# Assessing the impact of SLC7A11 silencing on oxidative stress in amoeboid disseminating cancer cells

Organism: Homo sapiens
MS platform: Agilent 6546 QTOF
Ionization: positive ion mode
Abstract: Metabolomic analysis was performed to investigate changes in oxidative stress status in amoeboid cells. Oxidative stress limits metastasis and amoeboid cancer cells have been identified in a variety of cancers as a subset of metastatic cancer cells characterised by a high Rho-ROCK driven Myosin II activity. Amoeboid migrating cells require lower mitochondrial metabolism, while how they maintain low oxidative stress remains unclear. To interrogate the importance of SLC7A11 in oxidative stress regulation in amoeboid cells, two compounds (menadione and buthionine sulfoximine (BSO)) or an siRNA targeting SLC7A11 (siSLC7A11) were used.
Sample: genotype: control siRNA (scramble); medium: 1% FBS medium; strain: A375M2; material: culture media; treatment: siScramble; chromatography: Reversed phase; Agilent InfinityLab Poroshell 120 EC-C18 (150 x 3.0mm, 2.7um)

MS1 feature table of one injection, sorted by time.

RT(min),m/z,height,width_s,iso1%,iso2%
9.93,255.077,1.6e4,6,-,-
9.93,1159.310,1.5e4,5,-,-
9.93,455.156,1.5e4,7,34,-
9.93,951.056,1.4e4,7,25,-
9.93,277.559,1.3e4,5,-,-
9.93,544.160,1.3e4,6,-,-
9.93,392.124,1.2e4,7,-,-
9.93,285.087,8.3e3,6,-,-
9.93,431.142,8.0e3,7,-,-
9.93,988.998,7.7e3,6,-,-
9.93,470.089,7.6e3,14,-,-
9.93,407.025,7.6e3,11,-,-
9.93,309.088,7.5e3,5,-,-
9.93,268.553,7.2e3,5,-,-
9.93,284.108,6.6e3,6,-,-
9.93,803.089,6.3e3,15,-,-
9.94,815.216,8.1e3,6,-,-
9.94,627.130,7.1e3,17,-,-
9.96,815.411,1.6e4,5,-,-
9.96,382.925,1.4e4,12,-,-
9.96,815.614,8.8e3,4,-,-
9.96,169.016,6.7e3,13,-,-
9.96,819.811,6.6e3,4,-,-
9.96,1018.766,6.3e3,5,-,-
9.98,322.173,3.0e4,5,19,-
9.98,130.085,2.2e4,5,-,-
9.98,175.032,2.0e4,12,-,-
9.98,209.126,1.8e4,5,-,-
9.98,147.111,1.7e4,5,-,-
9.98,509.214,1.6e4,7,32,-
9.98,443.111,1.0e4,6,-,-
9.98,1019.009,6.5e3,4,-,-
9.99,489.012,4.4e4,6,14,-
9.99,490.171,3.6e4,5,28,-
9.99,139.085,2.9e4,6,-,-
9.99,227.100,2.7e4,6,-,-
9.99,313.051,2.5e4,6,-,-
9.99,247.109,1.8e4,6,-,-
9.99,202.051,1.6e4,6,-,-
9.99,593.168,1.5e4,5,-,-
9.99,125.026,1.5e4,14,-,-
9.99,110.059,1.4e4,7,-,-
9.99,510.993,1.4e4,6,-,-
9.99,465.093,1.3e4,5,-,-
9.99,207.042,1.1e4,5,-,-
9.99,609.127,1.1e4,5,-,-
9.99,203.079,1.1e4,7,-,-
9.99,664.975,1.0e4,5,-,-
9.99,615.146,1.0e4,5,-,-
9.99,593.180,1.0e4,7,-,-
9.99,199.069,9.8e3,8,-,-
9.99,526.959,9.8e3,5,-,-
9.99,284.145,9.0e3,4,-,-
9.99,204.132,8.8e3,5,-,-
9.99,153.064,8.4e3,6,-,-
9.99,473.034,6.5e3,5,-,-
9.99,889.236,6.5e3,4,-,-
10.01,587.146,3.1e4,5,26,-
10.01,732.492,2.1e4,5,41,-
10.01,217.062,2.0e4,6,-,-
10.01,359.031,1.8e4,16,-,-
10.01,539.262,1.2e4,6,-,-
10.01,518.290,1.2e4,6,-,-
10.01,199.106,1.2e4,7,-,-
10.01,176.071,1.1e4,6,-,-
10.01,220.040,1.1e4,6,-,-
10.01,157.016,9.4e3,13,-,-
10.01,295.123,8.9e3,5,-,-
10.01,202.030,8.4e3,5,-,-
10.01,174.021,7.3e3,10,-,-
10.01,110.070,6.9e3,6,-,-
10.03,361.078,3.4e4,4,-,-
10.03,105.032,3.1e4,9,-,-
10.03,1038.124,2.0e4,8,39,31
10.03,536.140,1.7e4,5,-,-
10.03,431.584,1.5e4,6,48,-
10.03,416.224,1.5e4,4,-,-
10.03,105.043,1.5e4,7,-,-
10.03,412.611,1.4e4,5,-,-
10.03,412.084,1.3e4,5,-,-
10.03,218.010,1.3e4,9,-,-
10.03,393.973,1.0e4,7,-,-
10.03,703.127,9.6e3,5,-,-
10.03,162.037,8.2e3,5,-,-
10.03,1060.103,7.7e3,8,42,-
10.03,496.309,7.7e3,5,-,-
10.03,238.022,7.7e3,5,-,-
10.03,267.117,7.6e3,11,-,-
10.03,231.041,7.2e3,4,-,-
10.03,182.050,6.8e3,11,-,-
10.03,538.540,6.7e3,6,-,-
10.03,489.118,6.1e3,6,-,-
10.04,862.163,2.0e4,8,36,-
10.04,823.214,1.9e4,7,-,-
10.04,569.189,1.4e4,4,-,-
10.04,564.354,1.3e4,4,-,-
10.04,868.177,1.2e4,8,-,-
10.04,1146.957,6.7e3,5,115,-
10.06,1022.156,1.3e4,8,48,32
10.06,585.283,9.3e3,5,-,-
